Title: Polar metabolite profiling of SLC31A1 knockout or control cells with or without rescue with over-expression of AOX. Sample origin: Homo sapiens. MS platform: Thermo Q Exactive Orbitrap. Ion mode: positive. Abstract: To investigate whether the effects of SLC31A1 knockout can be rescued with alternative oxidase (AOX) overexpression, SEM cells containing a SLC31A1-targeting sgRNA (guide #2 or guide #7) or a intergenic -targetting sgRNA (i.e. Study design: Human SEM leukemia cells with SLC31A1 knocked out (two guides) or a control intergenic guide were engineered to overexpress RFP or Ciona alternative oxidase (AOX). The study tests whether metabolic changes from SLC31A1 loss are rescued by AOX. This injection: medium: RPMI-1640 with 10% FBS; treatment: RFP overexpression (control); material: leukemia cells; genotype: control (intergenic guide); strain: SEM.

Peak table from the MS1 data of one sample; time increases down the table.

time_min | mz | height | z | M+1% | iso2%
18.09 | 112.112 | 8.5e4 | - | - | -
18.12 | 128.938 | 3.0e5 | - | - | -
18.12 | 123.055 | 2.8e5 | - | - | -
18.12 | 249.965 | 2.4e5 | - | - | -
18.12 | 128.970 | 2.2e5 | - | - | -
18.12 | 90.091 | 9.2e4 | - | - | -
18.12 | 274.792 | 8.7e4 | - | - | -
18.14 | 102.128 | 1.1e5 | - | - | -
18.14 | 213.160 | 9.1e4 | - | - | -
18.14 | 425.286 | 7.0e4 | - | - | -
18.17 | 152.047 | 1.7e5 | - | - | -
18.17 | 777.789 | 8.6e4 | - | - | -
18.17 | 128.927 | 5.6e4 | - | - | -
18.19 | 378.878 | 1.2e5 | - | - | -
18.19 | 420.318 | 1.0e5 | - | - | -
18.19 | 130.050 | 8.5e4 | - | - | -
18.19 | 766.800 | 8.4e4 | - | - | -
18.19 | 230.140 | 4.7e4 | - | - | -
18.22 | 180.964 | 3.1e5 | - | - | -
18.22 | 838.759 | 1.6e5 | - | - | -
18.22 | 736.745 | 1.2e5 | - | - | -
18.22 | 788.781 | 1.1e5 | - | - | -
18.22 | 100.112 | 9.8e4 | - | - | -
18.22 | 757.780 | 9.4e4 | - | - | -
18.22 | 234.077 | 7.3e4 | - | - | -
18.22 | 398.871 | 6.3e4 | - | - | -
18.24 | 692.779 | 2.4e5 | - | - | -
18.24 | 732.799 | 2.2e5 | - | - | -
18.24 | 674.741 | 1.9e5 | - | - | -
18.24 | 754.777 | 1.9e5 | - | - | -
18.24 | 900.763 | 1.6e5 | - | - | -
18.24 | 144.920 | 1.6e5 | - | - | -
18.24 | 146.931 | 1.3e5 | - | - | -
18.24 | 252.896 | 1.2e5 | - | - | -
18.24 | 776.759 | 1.2e5 | - | - | -
18.24 | 464.817 | 8.9e4 | - | - | -
18.24 | 715.793 | 8.2e4 | - | - | -
18.24 | 147.168 | 6.7e4 | - | - | -
18.27 | 564.836 | 3.2e5 | - | - | -
18.27 | 140.972 | 2.6e5 | - | - | -
18.27 | 630.780 | 2.5e5 | - | - | -
18.27 | 608.776 | 2.3e5 | - | - | -
18.27 | 652.764 | 1.8e5 | - | - | -
18.27 | 922.745 | 1.6e5 | - | - | -
18.27 | 816.781 | 1.4e5 | - | - | -
18.27 | 984.744 | 1.3e5 | - | - | -
18.27 | 798.743 | 1.1e5 | - | - | -
18.27 | 336.871 | 9.4e4 | - | - | -
18.27 | 860.740 | 9.1e4 | - | - | -
18.27 | 944.722 | 8.5e4 | - | - | -
18.27 | 758.722 | 7.8e4 | - | - | -
18.27 | 842.705 | 7.6e4 | - | - | -
18.27 | 746.795 | 7.4e4 | - | - | -
18.27 | 726.790 | 6.3e4 | - | - | -
18.29 | 546.803 | 2.8e5 | - | - | -
18.29 | 648.818 | 2.7e5 | - | - | -
18.29 | 714.762 | 2.3e5 | - | - | -
18.29 | 626.835 | 1.2e5 | - | - | -
18.29 | 436.839 | 1.2e5 | - | - | -
18.29 | 710.816 | 1.1e5 | - | - | -
18.29 | 820.727 | 1.1e5 | - | - | -
18.29 | 88.112 | 9.0e4 | - | - | -
18.29 | 780.705 | 8.7e4 | - | - | -
18.29 | 144.882 | 8.6e4 | - | - | -
18.29 | 399.249 | 6.6e4 | - | - | -
18.29 | 442.835 | 5.6e4 | - | - | -
18.29 | 332.894 | 5.4e4 | - | - | -
18.29 | 374.865 | 5.2e4 | - | - | -
18.29 | 482.855 | 4.9e4 | - | - | -
18.32 | 144.921 | 2.5e5 | - | - | -
18.32 | 330.876 | 2.3e5 | - | - | -
18.32 | 562.774 | 1.5e5 | - | - | -
18.32 | 144.935 | 1.1e5 | - | - | -
18.32 | 668.738 | 1.1e5 | - | - | -
18.32 | 170.096 | 1.0e5 | - | - | -
18.32 | 226.910 | 8.2e4 | - | - | -
18.32 | 171.138 | 7.9e4 | - | - | -
18.32 | 938.720 | 7.0e4 | - | - | -
18.32 | 136.022 | 5.6e4 | - | - | -
18.32 | 796.679 | 5.0e4 | - | - | -
18.32 | 314.890 | 3.8e4 | - | - | -
18.32 | 184.181 | 3.7e4 | - | - | -
18.34 | 624.746 | 1.5e5 | - | - | -
18.34 | 290.910 | 1.0e5 | - | - | -
18.34 | 690.715 | 9.8e4 | - | - | -
18.34 | 148.060 | 6.4e4 | - | - | -
18.34 | 458.874 | 5.7e4 | - | - | -
18.34 | 836.697 | 5.4e4 | - | - | -
18.34 | 228.232 | 4.7e4 | - | - | -
18.34 | 610.773 | 4.4e4 | - | - | -
18.37 | 518.786 | 2.8e5 | - | - | -
18.37 | 584.756 | 2.6e5 | - | - | -
18.37 | 518.812 | 1.9e5 | - | - | -
18.37 | 540.795 | 1.7e5 | - | - | -
18.37 | 580.811 | 1.7e5 | - | - | -
18.37 | 686.770 | 1.6e5 | - | - | -
18.37 | 664.792 | 1.6e5 | - | - | -
18.37 | 602.794 | 1.5e5 | - | - | -
18.37 | 708.753 | 1.4e5 | - | - | -
18.37 | 646.755 | 1.2e5 | - | - | -
18.37 | 748.768 | 1.1e5 | - | - | -
18.37 | 730.737 | 1.0e5 | - | - | -
18.37 | 352.844 | 9.0e4 | - | - | -
18.37 | 832.754 | 8.2e4 | - | - | -
18.37 | 786.727 | 7.8e4 | - | - | -
18.37 | 642.808 | 7.7e4 | - | - | -
18.37 | 452.814 | 6.5e4 | - | - | -
18.37 | 203.223 | 6.3e4 | - | - | -
18.37 | 916.736 | 6.3e4 | - | - | -
18.37 | 122.946 | 6.3e4 | - | - | -
18.37 | 158.165 | 6.2e4 | - | - | -
18.37 | 74.060 | 6.0e4 | - | - | -
18.37 | 586.755 | 5.6e4 | - | - | -
18.37 | 520.811 | 5.1e4 | - | - | -
18.37 | 335.877 | 4.9e4 | - | - | -
18.37 | 792.735 | 4.7e4 | - | - | -
18.37 | 138.919 | 4.5e4 | - | - | -
18.37 | 414.845 | 4.3e4 | - | - | -
18.37 | 436.826 | 4.2e4 | - | - | -
18.37 | 560.827 | 4.0e4 | - | - | -
18.37 | 158.081 | 3.9e4 | - | - | -
18.37 | 251.047 | 3.5e4 | - | - | -
18.37 | 167.154 | 3.3e4 | - | - | -
18.37 | 328.880 | 3.2e4 | - | - | -
18.37 | 892.690 | 3.1e4 | - | - | -
18.39 | 434.829 | 2.8e5 | - | - | -
18.39 | 456.811 | 2.6e5 | - | - | -
18.39 | 496.830 | 2.6e5 | - | - | -
18.39 | 328.865 | 2.5e5 | - | - | -
18.39 | 558.828 | 2.5e5 | - | - | -
18.39 | 600.731 | 1.6e5 | - | - | -
18.39 | 414.819 | 1.1e5 | - | - | -
18.39 | 770.752 | 1.1e5 | - | - | -
18.39 | 680.762 | 8.9e4 | - | - | -
18.39 | 480.791 | 8.9e4 | - | - | -
18.39 | 684.707 | 8.1e4 | - | - | -
18.39 | 346.849 | 7.3e4 | - | - | -
18.39 | 160.908 | 6.3e4 | - | - | -
18.39 | 331.001 | 5.9e4 | - | - | -
18.39 | 458.809 | 4.5e4 | - | - | -
18.39 | 133.069 | 4.3e4 | - | - | -
18.39 | 520.785 | 3.5e4 | - | - | -
18.39 | 767.747 | 3.4e4 | - | - | -
18.39 | 498.829 | 3.4e4 | - | - | -
18.39 | 705.748 | 3.2e4 | - | - | -
18.39 | 152.071 | 2.9e4 | - | - | -
18.39 | 79.990 | 2.9e4 | - | - | -
18.39 | 893.722 | 2.7e4 | - | - | -
18.42 | 80.954 | 2.5e5 | - | - | -
18.42 | 144.933 | 2.4e5 | - | - | -
18.42 | 144.923 | 2.2e5 | - | - | -
18.42 | 534.761 | 1.4e5 | - | - | -
18.42 | 624.771 | 1.2e5 | - | - | -
18.42 | 574.803 | 1.1e5 | - | - | -
18.42 | 144.881 | 9.6e4 | - | - | -
18.42 | 724.728 | 9.2e4 | - | - | -
18.42 | 244.191 | 8.3e4 | - | - | -
18.42 | 640.720 | 6.7e4 | - | - | -
18.42 | 474.847 | 4.5e4 | - | - | -
18.42 | 808.708 | 4.3e4 | - | - | -
18.42 | 602.729 | 4.0e4 | - | - | -
18.42 | 642.719 | 3.1e4 | - | - | -
18.42 | 250.051 | 3.0e4 | - | - | -
18.42 | 656.695 | 2.9e4 | - | - | -
18.44 | 240.886 | 1.3e5 | - | - | -
18.44 | 164.898 | 8.6e4 | - | - | -
18.44 | 160.908 | 7.7e4 | - | - | -
18.44 | 420.331 | 7.2e4 | - | - | -
18.44 | 488.759 | 5.5e4 | - | - | -
18.44 | 466.776 | 5.5e4 | - | - | -
18.44 | 96.044 | 5.4e4 | - | - | -
18.44 | 740.702 | 5.2e4 | - | - | -
18.44 | 75.055 | 4.7e4 | - | - | -
18.44 | 368.818 | 4.6e4 | - | - | -
18.44 | 526.716 | 4.4e4 | - | - | -
18.44 | 700.682 | 3.8e4 | - | - | -
18.44 | 113.071 | 3.4e4 | - | - | -
18.44 | 704.744 | 3.2e4 | - | - | -
18.44 | 824.683 | 3.2e4 | - | - | -
18.44 | 542.793 | 2.8e4 | - | - | -
18.47 | 216.868 | 2.8e5 | - | - | -
18.47 | 144.922 | 2.6e5 | - | - | -
18.47 | 202.892 | 2.6e5 | - | - | -
18.47 | 366.820 | 2.0e5 | - | - | -
18.47 | 298.813 | 1.6e5 | - | - | -
18.47 | 450.803 | 1.4e5 | - | - | -
18.47 | 702.745 | 1.4e5 | - | - | -
18.47 | 596.785 | 1.2e5 | - | - | -
18.47 | 390.800 | 1.0e5 | - | - | -
18.47 | 640.746 | 1.0e5 | - | - | -
18.47 | 662.730 | 9.1e4 | - | - | -
18.47 | 428.820 | 8.8e4 | - | - | -
18.47 | 430.793 | 8.6e4 | - | - | -
18.47 | 578.748 | 7.8e4 | - | - | -
18.47 | 556.765 | 7.6e4 | - | - | -
18.47 | 496.766 | 6.6e4 | - | - | -
18.47 | 208.154 | 6.1e4 | - | - | -
18.47 | 932.712 | 5.2e4 | - | - | -
18.47 | 141.066 | 4.1e4 | - | - | -
18.47 | 222.917 | 4.0e4 | - | - | -
18.47 | 330.864 | 3.7e4 | - | - | -
18.47 | 620.763 | 3.5e4 | - | - | -
18.47 | 413.824 | 2.9e4 | - | - | -
18.47 | 161.165 | 2.7e4 | - | - | -
18.47 | 180.871 | 2.5e4 | - | - | -
18.49 | 494.767 | 2.8e5 | - | - | -
18.49 | 412.846 | 1.7e5 | - | - | -
18.49 | 324.829 | 1.6e5 | - | - | -
18.49 | 338.805 | 1.3e5 | - | - | -
18.49 | 472.785 | 1.3e5 | - | - | -
18.49 | 512.804 | 1.2e5 | - | - | -
18.49 | 279.158 | 9.8e4 | - | - | -
18.49 | 260.857 | 8.5e4 | - | - | -
18.49 | 618.764 | 8.3e4 | - | - | -
18.49 | 190.050 | 7.8e4 | - | - | -
18.49 | 764.743 | 7.4e4 | - | - | -
18.49 | 550.735 | 6.7e4 | - | - | -
18.49 | 300.811 | 5.6e4 | - | - | -
18.49 | 528.778 | 5.5e4 | - | - | -
18.49 | 696.736 | 5.4e4 | - | - | -
18.49 | 116.071 | 4.9e4 | - | - | -
18.49 | 174.076 | 4.9e4 | - | - | -
18.49 | 500.869 | 4.4e4 | - | - | -
18.49 | 149.117 | 3.7e4 | - | - | -
18.49 | 160.956 | 3.6e4 | - | - | -
18.49 | 572.740 | 3.4e4 | - | - | -
18.49 | 970.660 | 3.4e4 | - | - | -
18.49 | 886.680 | 3.1e4 | - | - | -
18.49 | 712.708 | 2.7e4 | - | - | -
18.52 | 178.873 | 3.3e5 | - | - | -
18.52 | 96.928 | 1.4e5 | - | - | -
18.52 | 244.883 | 1.3e5 | - | - | -
18.52 | 284.876 | 1.2e5 | - | - | -
18.52 | 404.776 | 1.1e5 | - | - | -
18.52 | 534.786 | 8.0e4 | - | - | -
18.52 | 344.839 | 7.9e4 | - | - | -
18.52 | 616.701 | 7.4e4 | - | - | -
18.52 | 382.794 | 6.0e4 | - | - | -
18.52 | 156.945 | 5.5e4 | - | - | -
18.52 | 612.755 | 5.3e4 | - | - | -
18.52 | 780.716 | 4.8e4 | - | - | -
18.52 | 239.148 | 4.7e4 | - | - | -
18.52 | 550.761 | 4.6e4 | - | - | -
18.52 | 762.681 | 4.6e4 | - | - | -
18.52 | 306.883 | 4.4e4 | - | - | -
18.52 | 634.737 | 3.6e4 | - | - | -
18.52 | 340.803 | 3.3e4 | - | - | -
18.52 | 444.795 | 2.9e4 | - | - | -
18.52 | 452.801 | 2.6e4 | - | - | -
18.52 | 859.715 | 2.4e4 | - | - | -
18.52 | 618.699 | 2.1e4 | - | - | -
18.54 | 510.741 | 1.1e5 | - | - | -
18.54 | 172.153 | 1.0e5 | - | - | -
18.54 | 444.769 | 1.0e5 | - | - | -
18.54 | 196.938 | 8.4e4 | - | - | -
18.54 | 160.895 | 7.8e4 | - | - | -
18.54 | 393.290 | 6.4e4 | - | - | -
18.54 | 218.866 | 5.8e4 | - | - | -
18.54 | 718.720 | 5.5e4 | - | - | -
18.54 | 678.699 | 4.8e4 | - | - | -
18.54 | 512.739 | 4.3e4 | - | - | -
18.54 | 590.776 | 4.1e4 | - | - | -
18.54 | 734.693 | 3.8e4 | - | - | -
18.54 | 784.663 | 3.3e4 | - | - | -
18.57 | 802.701 | 5.1e4 | - | - | -
18.57 | 157.134 | 5.0e4 | - | - | -
18.57 | 406.774 | 4.1e4 | - | - | -
18.57 | 830.693 | 3.5e4 | - | - | -
18.57 | 114.055 | 2.9e4 | - | - | -
18.57 | 742.760 | 2.9e4 | - | - | -
18.57 | 279.093 | 2.8e4 | - | - | -
18.57 | 139.087 | 2.3e4 | - | - | -
18.57 | 158.118 | 2.1e4 | - | - | -
18.59 | 123.055 | 2.0e5 | - | - | -
18.59 | 656.721 | 4.7e4 | - | - | -
18.59 | 722.664 | 4.1e4 | - | - | -
18.59 | 137.071 | 3.9e4 | - | - | -
18.59 | 153.091 | 2.7e4 | - | - | -
18.59 | 73.065 | 2.5e4 | - | - | -
18.62 | 752.715 | 5.9e4 | - | - | -
18.62 | 792.734 | 3.0e4 | - | - | -
18.62 | 250.988 | 2.8e4 | - | - | -
18.64 | 241.155 | 4.4e4 | - | - | -
18.64 | 245.233 | 2.5e4 | - | - | -
18.64 | 205.086 | 2.5e4 | - | - | -
18.64 | 147.055 | 2.2e4 | - | - | -
18.67 | 146.932 | 9.3e4 | - | - | -
18.67 | 746.712 | 6.2e4 | - | - | -
18.67 | 796.682 | 2.9e4 | - | - | -
18.67 | 129.066 | 2.8e4 | - | - | -
18.67 | 759.759 | 2.3e4 | - | - | -
18.67 | 75.100 | 2.1e4 | - | - | -
18.69 | 452.321 | 3.8e4 | - | - | -
18.69 | 130.086 | 2.6e4 | - | - | -
18.72 | 836.698 | 3.7e4 | - | - | -
18.72 | 464.817 | 2.9e4 | - | - | -
18.72 | 172.116 | 2.5e4 | - | - | -
18.72 | 709.784 | 2.2e4 | - | - | -
18.75 | 185.092 | 4.7e4 | - | - | -
18.75 | 184.073 | 3.4e4 | - | - | -
18.75 | 610.860 | 3.2e4 | - | - | -
18.75 | 113.071 | 3.0e4 | - | - | -
18.75 | 247.166 | 2.9e4 | - | - | -
18.75 | 165.113 | 2.5e4 | - | - | -
18.75 | 294.227 | 2.5e4 | - | - | -
18.75 | 206.067 | 2.5e4 | - | - | -
18.75 | 119.090 | 2.4e4 | - | - | -
18.77 | 636.790 | 5.9e4 | - | - | -
18.77 | 128.993 | 5.3e4 | - | - | -
18.77 | 143.082 | 4.0e4 | - | - | -
18.77 | 100.076 | 3.0e4 | - | - | -
18.77 | 166.086 | 2.7e4 | - | - | -
18.77 | 172.097 | 2.6e4 | - | - | -
18.80 | 433.330 | 8.7e4 | - | - | -
18.80 | 151.097 | 6.2e4 | - | - | -
18.80 | 798.744 | 4.3e4 | - | - | -
18.80 | 780.706 | 3.1e4 | - | - | -
18.80 | 139.050 | 3.0e4 | - | - | -
18.80 | 159.186 | 2.9e4 | - | - | -
18.80 | 213.110 | 2.8e4 | - | - | -
18.80 | 186.149 | 2.1e4 | - | - | -
18.80 | 150.055 | 2.1e4 | - | - | -
18.82 | 922.747 | 5.1e4 | - | - | -
18.82 | 900.764 | 3.9e4 | - | - | -
18.82 | 160.016 | 3.4e4 | - | - | -
18.82 | 960.698 | 3.1e4 | - | - | -
18.82 | 801.753 | 2.4e4 | - | - | -
18.82 | 222.112 | 2.3e4 | - | - | -
18.82 | 167.034 | 2.3e4 | - | - | -
18.82 | 835.760 | 2.3e4 | - | - | -
18.82 | 126.055 | 2.3e4 | - | - | -
18.82 | 876.715 | 2.2e4 | - | - | -
18.82 | 785.778 | 2.1e4 | - | - | -
18.85 | 206.943 | 4.2e4 | - | - | -
18.85 | 202.180 | 3.7e4 | - | - | -
18.85 | 130.142 | 2.9e4 | - | - | -
18.85 | 160.097 | 2.8e4 | - | - | -
18.85 | 846.746 | 2.7e4 | - | - | -
18.85 | 776.760 | 2.7e4 | - | - | -
18.85 | 211.097 | 2.3e4 | - | - | -
18.85 | 237.196 | 2.3e4 | - | - | -
18.85 | 700.764 | 2.2e4 | - | - | -
18.87 | 354.894 | 3.9e4 | - | - | -
18.87 | 155.107 | 3.0e4 | - | - | -
18.87 | 714.734 | 2.5e4 | - | - | -
18.87 | 944.722 | 2.2e4 | - | - | -
18.90 | 822.789 | 3.5e4 | - | - | -
18.90 | 250.988 | 2.6e4 | - | - | -
18.90 | 447.346 | 2.1e4 | - | - | -
18.93 | 570.845 | 9.1e4 | - | - | -
18.93 | 592.827 | 6.2e4 | - | - | -
18.93 | 198.149 | 3.3e4 | - | - | -
18.93 | 169.086 | 2.1e4 | - | - | -
18.95 | 654.826 | 8.6e4 | - | - | -
18.95 | 632.843 | 7.0e4 | - | - | -
18.95 | 984.746 | 3.5e4 | - | - | -
18.95 | 884.787 | 2.8e4 | - | - | -
18.95 | 793.765 | 2.3e4 | - | - | -
18.95 | 239.128 | 2.3e4 | - | - | -
18.98 | 486.838 | 1.9e5 | - | - | -
18.98 | 614.806 | 6.1e4 | - | - | -
18.98 | 698.787 | 5.4e4 | - | - | -
18.98 | 716.824 | 5.2e4 | - | - | -
18.98 | 378.878 | 2.9e4 | - | - | -
18.98 | 888.739 | 2.6e4 | - | - | -
18.98 | 968.769 | 2.5e4 | - | - | -
18.98 | 826.738 | 2.4e4 | - | - | -
18.98 | 484.843 | 2.2e4 | - | - | -
18.98 | 418.870 | 2.1e4 | - | - | -
19.00 | 552.811 | 1.5e5 | - | - | -
19.00 | 676.804 | 6.7e4 | - | - | -
19.00 | 592.801 | 5.6e4 | - | - | -
19.00 | 738.808 | 4.4e4 | - | - | -
19.00 | 804.755 | 3.8e4 | - | - | -
19.00 | 800.806 | 3.3e4 | - | - | -
19.00 | 694.841 | 2.8e4 | - | - | -
19.00 | 162.076 | 2.7e4 | - | - | -
19.03 | 155.045 | 3.9e4 | - | - | -
19.03 | 309.226 | 2.9e4 | - | - | -
19.03 | 420.866 | 2.7e4 | - | - | -
19.03 | 906.771 | 2.6e4 | - | - | -
19.03 | 149.071 | 2.2e4 | - | - | -
19.06 | 720.772 | 4.3e4 | - | - | -
19.06 | 160.060 | 4.2e4 | - | - | -
19.06 | 170.118 | 3.3e4 | - | - | -
19.06 | 782.771 | 3.2e4 | - | - | -
19.06 | 842.704 | 2.5e4 | - | - | -
19.06 | 127.050 | 2.2e4 | - | - | -
19.11 | 159.113 | 3.0e4 | - | - | -
19.16 | 312.907 | 3.4e4 | - | - | -
19.21 | 292.908 | 4.3e4 | - | - | -
19.21 | 168.123 | 2.5e4 | - | - | -
19.21 | 156.138 | 2.4e4 | - | - | -
19.21 | 136.076 | 2.3e4 | - | - | -
19.32 | 193.144 | 3.7e4 | - | - | -
19.32 | 240.931 | 3.1e4 | - | - | -
19.32 | 480.817 | 2.6e4 | - | - | -
19.32 | 212.165 | 2.2e4 | - | - | -
19.32 | 277.200 | 2.2e4 | - | - | -
19.34 | 144.066 | 2.8e4 | - | - | -
